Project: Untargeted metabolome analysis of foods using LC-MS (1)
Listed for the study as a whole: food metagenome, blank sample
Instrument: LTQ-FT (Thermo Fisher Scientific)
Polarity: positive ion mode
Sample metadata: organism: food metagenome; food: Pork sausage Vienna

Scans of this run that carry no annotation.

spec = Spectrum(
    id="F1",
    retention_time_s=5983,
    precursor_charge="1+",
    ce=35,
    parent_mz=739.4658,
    m_z=[370.305,371.251,398.456,475.481,497.455,507.588,539.408,600.500,627.426,653.229,697.600,722.284,723.810,725.954],
    int=[17,77,18,19,15,22,34,100,16,24,23,13,22,14]
)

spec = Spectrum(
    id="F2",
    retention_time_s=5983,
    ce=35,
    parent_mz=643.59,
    m_z=[283.049,463.367,464.420,625.357],
    int=[9,100,6,49]
)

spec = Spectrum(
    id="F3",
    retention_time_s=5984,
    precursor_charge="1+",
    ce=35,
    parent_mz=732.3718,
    m_z=[210.913,218.147,259.801,412.467,467.511,503.551,521.096,611.264,616.457,681.865,700.628,713.704,714.538,715.369],
    int=[18,14,25,26,23,15,14,44,14,16,15,100,54,24]
)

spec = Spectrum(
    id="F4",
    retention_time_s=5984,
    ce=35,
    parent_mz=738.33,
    m_z=[379.181,380.180,381.162,719.964],
    int=[100,55,6,5]
)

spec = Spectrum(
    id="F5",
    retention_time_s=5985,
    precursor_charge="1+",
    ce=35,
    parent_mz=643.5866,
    m_z=[283.176,463.340,482.021,625.516,626.480],
    int=[12,100,4,26,5]
)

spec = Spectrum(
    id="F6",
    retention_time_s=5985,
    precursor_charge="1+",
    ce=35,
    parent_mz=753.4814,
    m_z=[232.026,395.135,451.711,467.691,469.657,524.246,640.428,647.628,685.557,693.678,709.519,710.262,734.907,735.746],
    int=[10,100,9,19,11,22,32,20,11,18,47,9,28,29]
)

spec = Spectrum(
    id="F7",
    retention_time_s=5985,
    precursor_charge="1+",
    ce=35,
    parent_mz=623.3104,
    m_z=[251.259,390.244,453.223,475.299,538.333],
    int=[7,5,17,8,100]
)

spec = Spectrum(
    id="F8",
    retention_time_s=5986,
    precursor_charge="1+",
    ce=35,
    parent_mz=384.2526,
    m_z=[135.072,160.961,187.059,189.001,201.159,217.064,283.273,285.226,293.121,311.239],
    int=[21,8,14,6,8,10,100,5,4,25]
)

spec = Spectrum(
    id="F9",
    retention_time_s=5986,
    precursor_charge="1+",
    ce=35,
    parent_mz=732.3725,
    m_z=[436.332,437.500,453.107,532.667,540.262,575.876,592.609,611.420,659.706,688.551,714.457,715.327,716.159,717.062],
    int=[28,18,18,22,18,22,18,32,18,19,46,100,18,31]
)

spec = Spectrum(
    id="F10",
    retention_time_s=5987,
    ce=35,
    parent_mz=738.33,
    m_z=[379.144,380.255,381.388],
    int=[100,73,5]
)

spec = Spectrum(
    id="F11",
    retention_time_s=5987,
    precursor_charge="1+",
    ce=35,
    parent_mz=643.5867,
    m_z=[283.214,401.346,457.256,463.321,464.394,542.504,570.641,597.264,625.430,626.443],
    int=[9,5,6,100,4,5,6,5,33,5]
)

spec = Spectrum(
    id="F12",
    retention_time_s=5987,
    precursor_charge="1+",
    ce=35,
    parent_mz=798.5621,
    m_z=[400.276,487.077,497.530,529.515,541.431,566.705,598.466,628.190,762.901,780.503,781.800],
    int=[17,5,12,9,7,9,11,5,42,100,14]
)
